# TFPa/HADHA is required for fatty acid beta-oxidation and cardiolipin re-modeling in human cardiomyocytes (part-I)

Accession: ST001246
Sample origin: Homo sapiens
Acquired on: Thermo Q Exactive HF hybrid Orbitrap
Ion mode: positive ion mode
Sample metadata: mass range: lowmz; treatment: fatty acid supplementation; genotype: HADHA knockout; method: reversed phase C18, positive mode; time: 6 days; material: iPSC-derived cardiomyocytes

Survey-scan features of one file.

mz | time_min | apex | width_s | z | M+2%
195.8952 | 4.56 | 2.9e5 | 3 | - | -
445.3675 | 4.56 | 1.8e5 | 5 | - | -
447.3830 | 4.57 | 2.1e6 | 4 | 1 | 3
819.5118 | 4.57 | 5.9e5 | 2 | 1 | -
871.5700 | 4.57 | 2.8e5 | 3 | - | -
138.0913 | 4.57 | 2.3e5 | 25 | - | -
820.6045 | 4.57 | 2.0e5 | 2 | - | -
797.5296 | 4.58 | 1.8e6 | 3 | 1 | 14
350.2541 | 4.58 | 2.8e5 | 3 | - | -
714.5424 | 4.58 | 1.8e5 | 3 | - | -
611.5399 | 4.58 | 1.8e5 | 2 | - | -
772.5468 | 4.58 | 5.4e5 | 2 | 1 | -
734.5688 | 4.58 | 3.7e5 | 5 | 1 | -
740.5599 | 4.58 | 2.9e5 | 3 | - | -
714.5061 | 4.58 | 2.3e5 | 3 | - | -
214.1014 | 4.59 | 7.3e5 | 3 | - | -
764.5218 | 4.61 | 2.3e6 | 10 | 1 | -
794.5756 | 4.61 | 9.7e5 | 4 | 1 | -
738.5079 | 4.61 | 8.4e5 | 4 | 1 | -
124.9998 | 4.61 | 6.0e5 | 5 | - | -
1066.3474 | 4.61 | 5.2e5 | 3 | - | -
176.3919 | 4.61 | 5.0e5 | 4 | - | -
753.5234 | 4.61 | 2.7e5 | 2 | - | -
681.3328 | 4.61 | 2.6e5 | 4 | - | -
176.1410 | 4.62 | 2.1e6 | 4 | - | -
722.5482 | 4.62 | 3.7e5 | 3 | 2 | -
176.1460 | 4.62 | 1.3e6 | 4 | - | -
189.1349 | 4.62 | 6.0e5 | 4 | - | -
189.1402 | 4.62 | 3.6e5 | 4 | - | -
176.3967 | 4.62 | 3.1e5 | 4 | - | -
760.5879 | 4.62 | 2.7e5 | 5 | - | -
761.5861 | 4.62 | 2.6e5 | 2 | - | -
189.3907 | 4.62 | 1.9e5 | 5 | - | -
708.7458 | 4.63 | 4.9e5 | 2 | - | -
144.1747 | 4.63 | 4.9e5 | 89 | - | -
698.4614 | 4.63 | 4.8e5 | 3 | - | -
189.3859 | 4.63 | 3.1e5 | 4 | - | -
703.2281 | 4.63 | 2.9e5 | 4 | - | -
715.0612 | 4.63 | 2.2e5 | 3 | - | -
343.2858 | 4.64 | 3.6e5 | 2 | - | -
733.5449 | 4.64 | 3.5e5 | 4 | - | -
1103.8274 | 4.64 | 3.2e5 | 3 | - | -
1076.8410 | 4.65 | 8.1e5 | 4 | 2 | -
878.5755 | 4.65 | 5.0e5 | 4 | 1 | -
721.5862 | 4.65 | 4.9e5 | 3 | 1 | -
341.3052 | 4.65 | 2.4e5 | 3 | - | -
726.0594 | 4.65 | 9.7e5 | 5 | - | -
779.5395 | 4.65 | 8.0e5 | 5 | - | -
601.5186 | 4.65 | 7.3e5 | 4 | - | -
752.5200 | 4.65 | 3.9e5 | 7 | - | -
790.5357 | 4.65 | 3.5e5 | 3 | - | -
798.5625 | 4.66 | 3.2e5 | 3 | - | -
793.5432 | 4.66 | 3.1e5 | 4 | - | -
783.5121 | 4.66 | 2.9e5 | 4 | - | -
778.5362 | 4.68 | 1.5e6 | 7 | - | -
804.5515 | 4.68 | 1.2e6 | 4 | 1 | -
828.5530 | 4.68 | 8.9e5 | 3 | 1 | -
551.5032 | 4.68 | 5.5e5 | 4 | 1 | -
437.3456 | 4.68 | 2.9e5 | 9 | - | -
727.0384 | 4.69 | 2.2e5 | 2 | - | -
214.1015 | 4.70 | 8.1e5 | 8 | - | -
717.5286 | 4.70 | 6.4e5 | 3 | 2 | -
729.0216 | 4.70 | 5.9e5 | 3 | - | -
796.5082 | 4.70 | 3.8e5 | 2 | - | -
376.3953 | 4.70 | 2.9e5 | 2 | - | -
753.5246 | 4.70 | 2.8e5 | 2 | - | -
142.0039 | 4.70 | 1.8e5 | 8 | - | -
765.5619 | 4.71 | 2.3e6 | 5 | - | -
830.5659 | 4.71 | 6.1e5 | 4 | 1 | -
786.4771 | 4.71 | 5.1e5 | 3 | - | -
766.5304 | 4.71 | 3.6e5 | 9 | - | -
744.4942 | 4.71 | 2.7e5 | 3 | 1 | -
684.1527 | 4.71 | 2.1e5 | 3 | - | -
224.2006 | 4.71 | 2.0e5 | 2 | - | -
653.5501 | 4.71 | 4.5e5 | 3 | 1 | -
352.2482 | 4.71 | 4.4e5 | 9 | - | -
787.5333 | 4.71 | 3.8e5 | 6 | - | -
129.1022 | 4.72 | 6.7e5 | 9 | - | -
930.6070 | 4.72 | 5.6e5 | 3 | 1 | -
701.4047 | 4.72 | 2.9e5 | 2 | - | -
711.7275 | 4.72 | 2.7e5 | 2 | - | -
730.0325 | 4.72 | 2.5e5 | 3 | - | -
350.2541 | 4.72 | 2.2e5 | 8 | - | -
740.5219 | 4.73 | 2.2e6 | 5 | 1 | 18
176.6362 | 4.73 | 2.1e6 | 3 | - | -
770.5694 | 4.73 | 1.9e6 | 7 | 1 | -
762.6007 | 4.73 | 1.7e6 | 4 | 1 | -
176.8819 | 4.73 | 1.4e6 | 3 | - | -
236.1675 | 4.73 | 1.1e6 | 5 | - | -
752.5765 | 4.73 | 1.1e6 | 3 | - | -
740.5579 | 4.73 | 9.2e5 | 5 | - | -
176.8869 | 4.73 | 8.1e5 | 3 | - | -
325.2202 | 4.73 | 7.0e5 | 8 | - | -
135.0837 | 4.73 | 5.2e5 | 5 | - | -
200.0737 | 4.73 | 5.1e5 | 7 | - | -
718.5360 | 4.73 | 5.0e5 | 4 | 1 | -
811.5932 | 4.73 | 4.9e5 | 5 | - | -
492.4044 | 4.73 | 4.5e5 | 9 | - | -
212.0740 | 4.73 | 3.6e5 | 9 | - | -
177.1328 | 4.73 | 3.1e5 | 3 | - | -
258.0975 | 4.73 | 2.9e5 | 2 | - | -
740.0474 | 4.73 | 2.9e5 | 2 | - | -
182.6452 | 4.73 | 2.9e5 | 2 | - | -
177.1372 | 4.73 | 2.2e5 | 3 | - | -
182.3942 | 4.73 | 6.1e5 | 3 | - | -
413.2660 | 4.73 | 5.6e5 | 7 | - | -
794.5700 | 4.73 | 3.8e5 | 2 | - | -
337.2737 | 4.73 | 3.4e5 | 4 | - | -
338.2325 | 4.73 | 3.0e5 | 4 | - | -
661.5281 | 4.74 | 2.1e6 | 3 | 1 | -
812.5440 | 4.74 | 1.7e6 | 4 | 1 | 19
818.5904 | 4.74 | 1.1e6 | 5 | 1 | -
716.5639 | 4.74 | 9.3e5 | 3 | 1 | -
858.5265 | 4.74 | 7.6e5 | 3 | - | -
786.5283 | 4.74 | 7.2e5 | 5 | - | -
802.5959 | 4.74 | 6.5e5 | 6 | - | -
823.5458 | 4.74 | 5.3e5 | 2 | - | -
182.3993 | 4.74 | 4.5e5 | 3 | - | -
801.5641 | 4.74 | 4.1e5 | 5 | - | -
738.5484 | 4.74 | 4.0e5 | 2 | - | -
797.5297 | 4.74 | 3.8e5 | 2 | - | -
419.3155 | 4.74 | 3.6e5 | 2 | - | -
698.5575 | 4.74 | 3.4e5 | 2 | - | -
816.5880 | 4.74 | 2.8e5 | 2 | - | -
722.5119 | 4.75 | 2.6e6 | 3 | 1 | 14
156.1131 | 4.75 | 1.2e6 | 10 | - | -
790.5373 | 4.75 | 8.5e5 | 3 | 1 | -
736.5124 | 4.75 | 7.1e5 | 3 | 1 | -
365.3050 | 4.75 | 5.2e5 | 6 | 1 | -
678.5433 | 4.75 | 4.4e5 | 3 | 1 | -
741.5615 | 4.75 | 4.1e5 | 4 | - | -
187.0575 | 4.75 | 3.5e5 | 6 | - | -
393.2900 | 4.75 | 3.2e5 | 6 | - | -
323.1964 | 4.75 | 2.7e5 | 2 | - | -
773.5313 | 4.75 | 2.7e5 | 2 | - | -
371.2405 | 4.75 | 2.5e5 | 3 | - | -
121.0284 | 4.75 | 2.4e5 | 5 | - | -
187.0615 | 4.75 | 6.5e5 | 8 | - | -
259.1474 | 4.75 | 2.3e5 | 4 | - | -
301.1408 | 4.76 | 2.6e6 | 7 | 1 | -
714.5067 | 4.76 | 1.1e6 | 3 | 1 | -
206.0892 | 4.76 | 7.5e5 | 10 | - | -
688.4920 | 4.76 | 6.7e5 | 3 | 1 | -
745.5572 | 4.76 | 4.8e5 | 3 | - | -
752.5213 | 4.76 | 4.3e5 | 2 | - | -
188.0546 | 4.76 | 3.1e5 | 3 | - | -
772.5282 | 4.76 | 3.1e5 | 4 | - | -
743.5771 | 4.76 | 2.3e5 | 3 | - | -
478.3889 | 4.77 | 1.1e6 | 9 | 1 | -
380.2792 | 4.77 | 1.1e6 | 9 | 1 | -
436.3418 | 4.77 | 1.1e6 | 8 | - | -
152.0472 | 4.77 | 4.1e5 | 3 | - | -
752.5629 | 4.77 | 3.1e5 | 3 | - | -
445.3677 | 4.77 | 2.8e5 | 3 | - | -
772.5753 | 4.77 | 2.8e5 | 5 | - | -
209.0807 | 4.78 | 6.9e5 | 12 | - | -
1046.8177 | 4.78 | 3.8e5 | 2 | 1 | -
757.3788 | 4.78 | 3.7e5 | 3 | - | -
124.0869 | 4.78 | 3.5e5 | 15 | - | -
587.5508 | 4.78 | 3.5e5 | 2 | - | -
858.5996 | 4.78 | 2.2e6 | 4 | 1 | 19
183.6368 | 4.78 | 3.4e5 | 7 | - | -
195.1227 | 4.78 | 3.2e5 | 3 | - | -
812.6162 | 4.78 | 3.2e5 | 3 | - | -
755.6076 | 4.78 | 2.9e5 | 3 | - | -
183.1403 | 4.79 | 2.1e6 | 8 | - | -
183.3858 | 4.79 | 1.5e6 | 8 | - | -
183.3909 | 4.79 | 9.8e5 | 6 | - | -
156.8846 | 4.79 | 3.8e5 | 3 | - | -
583.3237 | 4.79 | 3.7e5 | 3 | - | -
157.1317 | 4.79 | 2.9e5 | 2 | - | -
604.5377 | 4.80 | 1.2e6 | 3 | - | -
750.5647 | 4.80 | 7.6e5 | 3 | - | -
226.1435 | 4.80 | 6.6e5 | 3 | - | -
156.8806 | 4.80 | 6.0e5 | 3 | - | -
226.1502 | 4.80 | 3.9e5 | 3 | - | -
226.3945 | 4.80 | 3.7e5 | 2 | - | -
341.3052 | 4.80 | 2.0e5 | 3 | - | -
881.5924 | 4.80 | 8.1e5 | 3 | - | -
717.5895 | 4.80 | 6.0e5 | 3 | 1 | -
932.6174 | 4.81 | 5.4e5 | 3 | - | -
653.5509 | 4.82 | 1.0e6 | 4 | - | -
159.0110 | 4.82 | 6.3e5 | 104 | - | -
764.5239 | 4.84 | 1.9e6 | 4 | 1 | -
551.5038 | 4.84 | 1.4e6 | 4 | 1 | -
788.6145 | 4.84 | 1.3e6 | 3 | - | -
930.6059 | 4.84 | 1.0e6 | 4 | - | -
756.5076 | 4.84 | 8.6e5 | 3 | - | -
782.9670 | 4.84 | 6.7e5 | 2 | - | -
714.5049 | 4.84 | 3.5e5 | 3 | - | -
811.0605 | 4.84 | 3.0e5 | 2 | - | -
232.1194 | 4.85 | 1.4e6 | 5 | - | -
217.0887 | 4.85 | 9.0e5 | 4 | - | -
236.0739 | 4.85 | 7.0e5 | 2 | - | -
215.0879 | 4.85 | 5.3e5 | 4 | - | -
366.2638 | 4.86 | 8.2e5 | 3 | - | -
720.5525 | 4.87 | 1.1e6 | 3 | 1 | -
755.5403 | 4.87 | 9.1e5 | 3 | - | -
740.5571 | 4.87 | 7.7e5 | 3 | - | -
714.5414 | 4.87 | 4.4e5 | 3 | - | -
